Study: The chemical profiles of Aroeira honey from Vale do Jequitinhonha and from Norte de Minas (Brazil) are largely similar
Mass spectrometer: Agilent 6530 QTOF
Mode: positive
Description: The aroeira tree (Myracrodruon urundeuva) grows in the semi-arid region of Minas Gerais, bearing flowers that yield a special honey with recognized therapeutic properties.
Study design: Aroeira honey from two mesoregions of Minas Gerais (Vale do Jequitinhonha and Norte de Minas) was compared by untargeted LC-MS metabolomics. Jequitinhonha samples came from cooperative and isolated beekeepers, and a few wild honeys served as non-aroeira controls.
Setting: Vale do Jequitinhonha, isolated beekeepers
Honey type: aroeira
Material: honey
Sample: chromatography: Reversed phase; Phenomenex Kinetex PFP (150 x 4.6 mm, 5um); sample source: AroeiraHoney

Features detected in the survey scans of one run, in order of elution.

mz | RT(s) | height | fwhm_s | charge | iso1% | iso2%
367.129 | 583 | 1.5e3 | 7 | - | - | -
305.159 | 583 | 1.3e3 | 6 | - | - | -
441.800 | 583 | 1.3e3 | 9 | - | - | -
175.085 | 583 | 1.2e3 | 3 | - | - | -
247.144 | 583 | 1.1e3 | 4 | - | - | -
141.959 | 583 | 1.3e3 | 36 | - | - | -
211.130 | 583 | 1.3e3 | 3 | - | - | -
207.032 | 583 | 1.2e3 | 28 | - | - | -
363.110 | 583 | 1.2e3 | 18 | - | - | -
362.237 | 583 | 1.1e3 | 5 | - | - | -
291.126 | 583 | 1.0e3 | 5 | - | - | -
439.186 | 583 | 9.7e2 | 14 | - | - | -
337.087 | 584 | 1.1e3 | 8 | - | - | -
141.002 | 584 | 1.0e3 | 12 | - | - | -
123.044 | 584 | 1.7e3 | 4 | - | - | -
279.157 | 584 | 1.3e3 | 9 | - | - | -
132.080 | 584 | 1.1e3 | 22 | - | - | -
123.117 | 584 | 9.8e2 | 16 | - | - | -
141.091 | 584 | 9.8e2 | 4 | - | - | -
443.802 | 584 | 9.5e2 | 29 | - | - | -
347.121 | 585 | 2.1e3 | 5 | - | - | -
303.141 | 585 | 2.1e3 | 32 | - | - | -
137.965 | 585 | 1.0e3 | 11 | - | - | -
209.115 | 585 | 2.6e3 | 5 | - | - | -
271.087 | 585 | 1.4e3 | 4 | - | - | -
345.151 | 585 | 1.1e3 | 5 | - | - | -
257.090 | 585 | 9.9e2 | 3 | - | - | -
533.221 | 586 | 1.4e3 | 5 | - | - | -
363.197 | 586 | 1.0e3 | 4 | - | - | -
162.114 | 586 | 1.0e3 | 7 | - | - | -
171.055 | 586 | 2.7e3 | 4 | - | - | -
244.942 | 586 | 2.0e3 | 70 | - | - | -
335.103 | 586 | 1.5e3 | 15 | - | - | -
175.920 | 586 | 1.0e3 | 10 | - | - | -
313.176 | 587 | 1.1e3 | 22 | - | - | -
924.012 | 587 | 1.0e3 | 35 | - | - | -
253.105 | 587 | 2.3e3 | 6 | - | - | -
161.061 | 587 | 1.9e3 | 8 | - | - | -
392.240 | 587 | 1.8e3 | 3 | - | - | -
415.253 | 588 | 2.2e3 | 6 | - | - | -
160.076 | 588 | 2.0e3 | 5 | - | - | -
333.147 | 588 | 1.8e3 | 6 | - | - | -
311.112 | 588 | 1.2e3 | 6 | - | - | -
223.097 | 588 | 1.1e3 | 7 | - | - | -
446.798 | 588 | 1.0e3 | 39 | - | - | -
309.160 | 588 | 3.1e3 | 4 | - | - | -
432.280 | 588 | 2.5e3 | 4 | - | - | -
331.125 | 588 | 1.5e3 | 4 | - | - | -
243.114 | 589 | 2.7e3 | 4 | - | - | -
367.075 | 589 | 2.2e3 | 6 | - | - | -
151.035 | 589 | 1.2e3 | 4 | - | - | -
229.101 | 589 | 1.1e3 | 6 | - | - | -
132.101 | 589 | 1.4e3 | 8 | - | - | -
149.057 | 589 | 1.4e3 | 4 | - | - | -
136.112 | 589 | 1.4e3 | 21 | - | - | -
376.210 | 589 | 1.2e3 | 4 | - | - | -
110.069 | 589 | 1.2e3 | 18 | - | - | -
195.092 | 589 | 1.0e3 | 4 | - | - | -
152.982 | 590 | 1.1e3 | 19 | - | - | -
298.108 | 590 | 1.1e3 | 5 | - | - | -
328.165 | 590 | 9.5e2 | 5 | - | - | -
250.086 | 590 | 1.2e3 | 9 | - | - | -
336.109 | 590 | 1.1e3 | 4 | - | - | -
347.124 | 591 | 1.9e3 | 11 | - | - | -
273.123 | 591 | 3.8e3 | 5 | - | - | -
439.185 | 591 | 1.4e3 | 5 | - | - | -
365.105 | 591 | 1.1e3 | 9 | - | - | -
227.120 | 591 | 1.1e3 | 3 | - | - | -
374.149 | 591 | 9.8e2 | 5 | - | - | -
451.218 | 592 | 1.8e3 | 5 | - | - | -
293.129 | 592 | 1.7e3 | 5 | - | - | -
367.070 | 592 | 1.6e3 | 6 | - | - | -
128.071 | 592 | 1.2e3 | 5 | - | - | -
167.033 | 592 | 1.2e3 | 29 | - | - | -
284.116 | 592 | 1.2e3 | 5 | - | - | -
297.094 | 592 | 1.1e3 | 5 | - | - | -
289.156 | 592 | 1.0e3 | 4 | - | - | -
333.155 | 592 | 1.9e3 | 9 | - | - | -
353.157 | 592 | 9.9e2 | 5 | - | - | -
234.149 | 593 | 1.5e3 | 24 | - | - | -
111.088 | 593 | 1.3e3 | 4 | - | - | -
215.126 | 593 | 1.1e3 | 5 | - | - | -
513.158 | 593 | 3.8e3 | 4 | 1 | 37 | -
161.065 | 593 | 2.4e3 | 4 | - | - | -
361.116 | 593 | 1.8e3 | 7 | - | - | -
347.119 | 594 | 1.9e3 | 4 | - | - | -
204.139 | 594 | 1.4e3 | 5 | - | - | -
137.964 | 594 | 1.3e3 | 18 | - | - | -
227.124 | 594 | 1.3e3 | 4 | - | - | -
122.056 | 594 | 1.1e3 | 10 | - | - | -
134.893 | 594 | 1.5e3 | 15 | - | - | -
188.070 | 594 | 1.2e3 | 10 | - | - | -
325.267 | 594 | 1.1e3 | 4 | - | - | -
533.219 | 594 | 1.0e3 | 5 | - | - | -
307.113 | 595 | 2.0e3 | 6 | - | - | -
172.038 | 595 | 1.6e3 | 4 | - | - | -
297.098 | 595 | 1.6e3 | 6 | - | - | -
167.108 | 595 | 1.4e3 | 6 | - | - | -
271.090 | 595 | 1.3e3 | 5 | - | - | -
163.114 | 595 | 1.3e3 | 8 | - | - | -
183.100 | 595 | 1.1e3 | 3 | - | - | -
372.223 | 595 | 1.1e3 | 4 | - | - | -
459.149 | 595 | 9.9e2 | 4 | - | - | -
125.062 | 595 | 9.9e2 | 8 | - | - | -
272.127 | 595 | 2.0e3 | 5 | - | - | -
123.081 | 595 | 1.1e3 | 19 | - | - | -
251.093 | 595 | 9.5e2 | 6 | - | - | -
131.086 | 596 | 3.1e3 | 6 | - | - | -
191.106 | 596 | 2.4e3 | 4 | - | - | -
153.055 | 596 | 1.5e3 | 5 | - | - | -
212.082 | 596 | 1.2e3 | 6 | - | - | -
460.162 | 596 | 1.1e3 | 3 | - | - | -
149.096 | 596 | 3.6e3 | 5 | - | - | -
251.088 | 596 | 1.4e3 | 5 | - | - | -
114.066 | 596 | 1.1e3 | 37 | - | - | -
304.175 | 597 | 3.8e3 | 4 | - | - | -
361.109 | 597 | 1.7e3 | 4 | - | - | -
132.103 | 597 | 1.4e3 | 5 | - | - | -
125.096 | 597 | 1.4e3 | 12 | - | - | -
170.116 | 597 | 1.2e3 | 6 | - | - | -
116.070 | 597 | 1.0e3 | 13 | - | - | -
162.110 | 597 | 9.5e2 | 14 | - | - | -
142.122 | 597 | 2.0e3 | 7 | - | - | -
262.109 | 597 | 1.4e3 | 5 | - | - | -
201.123 | 597 | 1.4e3 | 32 | - | - | -
170.119 | 597 | 1.3e3 | 4 | - | - | -
441.803 | 597 | 1.2e3 | 15 | - | - | -
465.197 | 597 | 1.1e3 | 4 | - | - | -
360.106 | 598 | 3.2e3 | 4 | - | - | -
267.113 | 598 | 1.0e3 | 3 | - | - | -
223.063 | 598 | 9.7e2 | 6 | - | - | -
352.211 | 598 | 2.3e3 | 6 | - | - | -
158.154 | 598 | 1.6e3 | 12 | - | - | -
152.903 | 598 | 1.4e3 | 14 | - | - | -
121.100 | 598 | 1.2e3 | 13 | - | - | -
365.105 | 598 | 1.0e3 | 7 | - | - | -
288.121 | 598 | 1.0e3 | 4 | - | - | -
193.930 | 598 | 9.5e2 | 37 | - | - | -
160.076 | 599 | 1.4e3 | 5 | - | - | -
341.266 | 599 | 1.1e3 | 43 | - | - | -
297.240 | 599 | 3.0e3 | 13 | - | - | -
109.101 | 599 | 2.8e3 | 5 | - | - | -
324.127 | 599 | 2.2e3 | 5 | - | - | -
391.157 | 599 | 1.5e3 | 5 | - | - | -
136.114 | 599 | 1.4e3 | 7 | - | - | -
325.269 | 599 | 1.2e3 | 3 | - | - | -
159.066 | 599 | 1.2e3 | 5 | - | - | -
261.044 | 599 | 1.1e3 | 9 | - | - | -
129.054 | 599 | 9.9e2 | 13 | - | - | -
307.145 | 600 | 4.0e3 | 5 | - | - | -
132.102 | 600 | 1.6e3 | 28 | - | - | -
186.149 | 600 | 1.3e3 | 35 | - | - | -
384.155 | 600 | 2.5e3 | 4 | - | - | -
399.155 | 600 | 2.0e3 | 4 | - | - | -
215.126 | 600 | 1.3e3 | 18 | - | - | -
303.147 | 600 | 1.3e3 | 5 | - | - | -
289.084 | 600 | 1.2e3 | 3 | - | - | -
245.081 | 600 | 1.1e3 | 3 | - | - | -
158.096 | 600 | 1.1e3 | 20 | - | - | -
273.184 | 601 | 1.3e3 | 24 | - | - | -
151.031 | 601 | 1.0e3 | 5 | - | - | -
241.944 | 601 | 2.5e3 | 100 | - | - | -
391.285 | 601 | 2.3e3 | 26 | - | - | -
315.155 | 601 | 2.3e3 | 8 | - | - | -
161.061 | 601 | 2.0e3 | 35 | - | - | -
259.151 | 601 | 1.4e3 | 8 | - | - | -
289.162 | 601 | 1.4e3 | 6 | - | - | -
371.123 | 601 | 1.3e3 | 3 | - | - | -
112.956 | 602 | 1.7e3 | 24 | - | - | -
331.113 | 602 | 9.8e2 | 6 | - | - | -
393.105 | 603 | 2.2e3 | 4 | - | - | -
373.037 | 603 | 1.6e3 | 4 | - | - | -
353.112 | 603 | 1.3e3 | 8 | - | - | -
499.142 | 603 | 2.7e3 | 4 | - | - | -
150.119 | 603 | 1.5e3 | 3 | - | - | -
943.991 | 603 | 1.5e3 | 11 | - | - | -
126.968 | 603 | 1.4e3 | 13 | - | - | -
136.112 | 604 | 1.4e3 | 8 | - | - | -
209.115 | 604 | 3.8e3 | 4 | - | - | -
363.199 | 604 | 3.0e3 | 5 | - | - | -
179.071 | 604 | 2.5e3 | 5 | - | - | -
383.149 | 604 | 1.4e3 | 4 | - | - | -
137.060 | 604 | 1.0e3 | 31 | - | - | -
367.129 | 605 | 2.6e3 | 5 | - | - | -
255.109 | 605 | 1.7e3 | 2 | - | - | -
353.303 | 605 | 1.6e3 | 80 | - | - | -
323.056 | 605 | 1.0e3 | 3 | - | - | -
158.059 | 605 | 3.9e3 | 4 | - | - | -
305.157 | 605 | 1.6e3 | 26 | - | - | -
429.029 | 605 | 9.8e2 | 3 | - | - | -
423.086 | 606 | 3.6e3 | 4 | - | - | -
132.045 | 606 | 3.3e3 | 6 | - | - | -
133.064 | 606 | 3.1e3 | 5 | - | - | -
162.092 | 606 | 2.4e3 | 5 | - | - | -
413.062 | 606 | 1.8e3 | 4 | - | - | -
151.111 | 606 | 1.7e3 | 5 | - | - | -
160.076 | 606 | 1.7e3 | 5 | - | - | -
377.087 | 606 | 1.4e3 | 4 | - | - | -
109.072 | 606 | 1.4e3 | 4 | - | - | -
343.133 | 606 | 1.4e3 | 5 | - | - | -
123.117 | 606 | 1.2e3 | 10 | - | - | -
245.076 | 606 | 1.1e3 | 3 | - | - | -
110.072 | 606 | 1.0e3 | 2 | - | - | -
156.043 | 606 | 1.0e3 | 3 | - | - | -
373.143 | 606 | 9.9e2 | 2 | - | - | -
136.077 | 606 | 2.9e3 | 4 | - | - | -
176.072 | 606 | 2.2e3 | 6 | - | - | -
185.071 | 606 | 1.4e3 | 4 | - | - | -
184.007 | 606 | 1.2e3 | 6 | - | - | -
184.077 | 606 | 1.1e3 | 5 | - | - | -
150.091 | 607 | 3.8e3 | 4 | - | - | -
231.077 | 607 | 2.3e3 | 5 | - | - | -
367.077 | 607 | 1.9e3 | 6 | - | - | -
127.038 | 607 | 1.6e3 | 8 | - | - | -
107.049 | 607 | 1.4e3 | 5 | - | - | -
109.030 | 607 | 1.1e3 | 3 | - | - | -
204.063 | 607 | 1.1e3 | 3 | - | - | -
321.123 | 607 | 1.1e3 | 6 | - | - | -
300.124 | 607 | 2.7e3 | 4 | - | - | -
189.043 | 607 | 1.4e3 | 4 | - | - | -
118.066 | 607 | 9.6e2 | 19 | - | - | -
148.076 | 608 | 2.8e3 | 6 | - | - | -
476.307 | 608 | 2.4e3 | 4 | - | - | -
314.129 | 608 | 2.4e3 | 4 | - | - | -
103.054 | 608 | 2.3e3 | 7 | - | - | -
425.172 | 608 | 2.1e3 | 5 | - | - | -
311.115 | 608 | 1.9e3 | 4 | - | - | -
232.028 | 608 | 1.6e3 | 4 | - | - | -
238.045 | 608 | 1.5e3 | 4 | - | - | -
188.039 | 608 | 1.4e3 | 4 | - | - | -
317.148 | 608 | 1.3e3 | 7 | - | - | -
425.216 | 608 | 1.0e3 | 8 | - | - | -
459.280 | 609 | 1.8e3 | 4 | - | - | -
217.107 | 609 | 1.6e3 | 36 | - | - | -
333.186 | 609 | 2.3e3 | 10 | - | - | -
392.243 | 609 | 1.6e3 | 9 | - | - | -
265.022 | 609 | 1.1e3 | 5 | - | - | -
153.137 | 609 | 1.1e3 | 6 | - | - | -
360.218 | 610 | 1.5e3 | 9 | - | - | -
127.040 | 610 | 1.2e3 | 12 | - | - | -
134.060 | 610 | 2.0e3 | 6 | - | - | -
363.112 | 610 | 9.9e2 | 5 | - | - | -
141.004 | 611 | 1.4e3 | 7 | - | - | -
414.164 | 611 | 1.0e3 | 4 | - | - | -
159.013 | 611 | 9.4e2 | 6 | - | - | -
387.146 | 611 | 1.3e3 | 6 | - | - | -
273.096 | 611 | 1.2e3 | 2 | - | - | -
170.997 | 611 | 1.2e3 | 14 | - | - | -
167.064 | 611 | 9.5e2 | 7 | - | - | -
353.151 | 612 | 2.4e3 | 9 | 1 | 33 | -
309.121 | 612 | 1.2e3 | 9 | - | - | -
125.096 | 612 | 1.2e3 | 5 | - | - | -
346.091 | 612 | 1.1e3 | 6 | - | - | -
209.153 | 612 | 1.6e3 | 4 | - | - | -
213.074 | 612 | 1.4e3 | 4 | - | - | -
110.071 | 612 | 1.4e3 | 6 | - | - | -
409.184 | 612 | 1.2e3 | 6 | - | - | -
347.165 | 612 | 1.1e3 | 10 | - | - | -
151.112 | 612 | 1.1e3 | 3 | - | - | -
175.085 | 612 | 9.9e2 | 4 | - | - | -
308.112 | 613 | 1.7e3 | 13 | - | - | -
181.086 | 613 | 1.6e3 | 5 | - | - | -
495.241 | 613 | 1.3e3 | 6 | - | - | -
367.132 | 613 | 1.1e3 | 3 | - | - | -
223.066 | 613 | 1.1e3 | 6 | - | - | -
309.198 | 613 | 9.9e2 | 4 | - | - | -
234.150 | 614 | 1.8e3 | 5 | - | - | -
249.147 | 614 | 1.2e3 | 5 | - | - | -
151.036 | 614 | 9.5e2 | 7 | - | - | -
279.159 | 614 | 1.4e3 | 27 | - | - | -
441.801 | 614 | 1.2e3 | 9 | - | - | -
241.099 | 614 | 1.2e3 | 5 | - | - | -
122.129 | 614 | 1.1e3 | 7 | - | - | -
265.025 | 614 | 1.1e3 | 5 | - | - | -
233.134 | 614 | 1.0e3 | 6 | - | - | -
373.146 | 614 | 1.0e3 | 7 | - | - | -
150.112 | 615 | 2.1e3 | 5 | - | - | -
158.154 | 615 | 1.5e3 | 22 | - | - | -
262.108 | 615 | 1.4e3 | 9 | - | - | -
207.033 | 615 | 1.0e3 | 11 | - | - | -
153.133 | 615 | 1.2e3 | 5 | - | - | -
122.054 | 615 | 1.1e3 | 6 | - | - | -
158.060 | 616 | 2.2e3 | 6 | - | - | -
146.060 | 616 | 2.1e3 | 7 | - | - | -
324.124 | 616 | 2.0e3 | 6 | - | - | -
297.098 | 616 | 1.8e3 | 6 | - | - | -
136.112 | 616 | 1.8e3 | 7 | - | - | -
273.098 | 616 | 1.2e3 | 5 | - | - | -
128.955 | 616 | 1.1e3 | 5 | - | - | -
100.957 | 616 | 1.8e3 | 64 | - | - | -
144.046 | 616 | 1.0e3 | 4 | - | - | -
119.086 | 617 | 2.1e3 | 5 | - | - | -
303.147 | 617 | 1.4e3 | 12 | - | - | -
133.064 | 617 | 9.4e2 | 6 | - | - | -
189.129 | 617 | 2.5e3 | 3 | - | - | -
311.140 | 617 | 1.5e3 | 4 | - | - | -
133.100 | 617 | 1.3e3 | 6 | - | - | -
475.208 | 617 | 1.2e3 | 7 | - | - | -
441.300 | 617 | 1.1e3 | 6 | - | - | -
399.224 | 617 | 1.1e3 | 4 | - | - | -
142.948 | 617 | 9.6e2 | 16 | - | - | -
307.110 | 617 | 9.4e2 | 6 | - | - | -
105.070 | 618 | 2.6e3 | 4 | - | - | -
161.132 | 618 | 1.7e3 | 4 | - | - | -
147.115 | 618 | 1.4e3 | 4 | - | - | -
123.117 | 618 | 1.4e3 | 4 | - | - | -
382.151 | 618 | 1.4e3 | 7 | - | - | -
135.118 | 618 | 1.4e3 | 6 | - | - | -
197.072 | 618 | 1.1e3 | 5 | - | - | -
348.106 | 618 | 2.7e3 | 31 | - | - | -
165.127 | 618 | 2.2e3 | 4 | - | - | -
309.110 | 618 | 2.2e3 | 3 | - | - | -
323.139 | 618 | 1.8e3 | 7 | - | - | -
416.249 | 618 | 1.8e3 | 4 | - | - | -
394.175 | 618 | 1.5e3 | 5 | - | - | -
137.097 | 618 | 9.7e2 | 7 | - | - | -
189.127 | 619 | 2.5e3 | 4 | - | - | -
258.114 | 619 | 1.6e3 | 4 | - | - | -
372.077 | 619 | 1.2e3 | 4 | - | - | -
273.131 | 619 | 1.1e3 | 10 | - | - | -
378.094 | 619 | 1.1e3 | 4 | - | - | -
298.107 | 619 | 1.0e3 | 6 | - | - | -
137.963 | 619 | 9.5e2 | 5 | - | - | -
270.114 | 620 | 2.7e3 | 5 | - | - | -
279.161 | 620 | 1.8e3 | 11 | - | - | -
350.104 | 620 | 1.3e3 | 14 | - | - | -
126.951 | 620 | 1.1e3 | 9 | - | - | -
225.109 | 620 | 1.0e3 | 6 | - | - | -
105.037 | 620 | 1.2e3 | 4 | - | - | -
153.139 | 621 | 1.1e3 | 8 | - | - | -
195.092 | 621 | 3.0e3 | 4 | - | - | -
367.126 | 621 | 1.6e3 | 5 | - | - | -
150.113 | 621 | 1.5e3 | 4 | - | - | -
349.178 | 621 | 1.3e3 | 8 | - | - | -
399.146 | 621 | 1.2e3 | 6 | - | - | -
159.084 | 621 | 1.1e3 | 7 | - | - | -
361.138 | 622 | 1.6e3 | 5 | - | - | -
435.185 | 622 | 1.3e3 | 3 | - | - | -
265.100 | 622 | 1.2e3 | 6 | - | - | -
365.109 | 623 | 1.5e3 | 6 | - | - | -
273.093 | 623 | 1.1e3 | 5 | - | - | -
163.121 | 623 | 1.0e3 | 5 | - | - | -
943.992 | 623 | 1.4e3 | 13 | - | - | -
327.134 | 623 | 9.6e2 | 5 | - | - | -
137.097 | 624 | 1.2e3 | 3 | - | - | -
121.100 | 624 | 2.4e3 | 6 | - | - | -
119.086 | 624 | 1.8e3 | 6 | - | - | -
273.186 | 624 | 1.1e3 | 10 | - | - | -
123.080 | 625 | 3.3e3 | 6 | - | - | -
207.099 | 625 | 2.7e3 | 6 | 1 | 22 | -
165.128 | 625 | 1.9e3 | 4 | - | - | -
315.157 | 625 | 1.7e3 | 15 | - | - | -
317.121 | 625 | 1.7e3 | 7 | - | - | -
128.953 | 625 | 1.5e3 | 4 | - | - | -
309.100 | 625 | 1.3e3 | 3 | - | - | -
160.077 | 625 | 9.8e2 | 8 | - | - | -
149.096 | 625 | 3.8e3 | 5 | - | - | -
185.071 | 625 | 1.7e3 | 5 | - | - | -
227.112 | 625 | 1.2e3 | 8 | - | - | -
167.108 | 625 | 1.1e3 | 8 | - | - | -
223.063 | 625 | 1.1e3 | 9 | - | - | -
363.111 | 625 | 1.0e3 | 12 | - | - | -
503.304 | 626 | 1.5e3 | 3 | - | - | -
388.129 | 626 | 1.3e3 | 11 | - | - | -
125.059 | 626 | 9.4e2 | 7 | - | - | -
189.128 | 626 | 2.4e3 | 8 | - | - | -
124.991 | 626 | 1.4e3 | 10 | - | - | -
520.330 | 626 | 1.3e3 | 5 | - | - | -
321.091 | 626 | 1.2e3 | 3 | - | - | -
311.018 | 626 | 1.0e3 | 6 | - | - | -
133.063 | 626 | 1.0e3 | 6 | - | - | -
197.071 | 627 | 1.9e3 | 6 | - | - | -
219.060 | 627 | 1.8e3 | 6 | - | - | -
287.109 | 627 | 1.8e3 | 10 | - | - | -
351.171 | 627 | 1.3e3 | 7 | - | - | -
195.034 | 627 | 2.4e3 | 7 | - | - | -
109.076 | 627 | 1.5e3 | 20 | - | - | -
277.144 | 627 | 1.3e3 | 4 | - | - | -
235.026 | 627 | 1.2e3 | 9 | - | - | -
407.224 | 627 | 1.1e3 | 3 | - | - | -
163.073 | 627 | 1.1e3 | 5 | - | - | -
317.159 | 627 | 1.0e3 | 6 | - | - | -
245.077 | 627 | 9.9e2 | 10 | - | - | -
123.118 | 628 | 2.0e3 | 7 | - | - | -
110.071 | 628 | 1.5e3 | 11 | - | - | -
312.166 | 628 | 1.3e3 | 8 | - | - | -
141.958 | 628 | 1.2e3 | 30 | - | - | -
328.144 | 628 | 1.1e3 | 4 | - | - | -
264.126 | 628 | 1.1e3 | 3 | - | - | -
311.141 | 628 | 1.1e3 | 8 | - | - | -
293.099 | 628 | 2.6e3 | 6 | - | - | -
365.094 | 628 | 2.3e3 | 4 | 1 | 31 | -
138.089 | 628 | 1.9e3 | 10 | - | - | -
229.017 | 628 | 1.3e3 | 7 | - | - | -
134.893 | 628 | 1.2e3 | 8 | - | - | -
167.062 | 628 | 9.5e2 | 8 | - | - | -
123.116 | 629 | 2.7e3 | 6 | - | - | -
393.108 | 629 | 2.4e3 | 5 | - | - | -
211.005 | 629 | 1.2e3 | 6 | - | - | -
313.171 | 629 | 1.2e3 | 7 | - | - | -
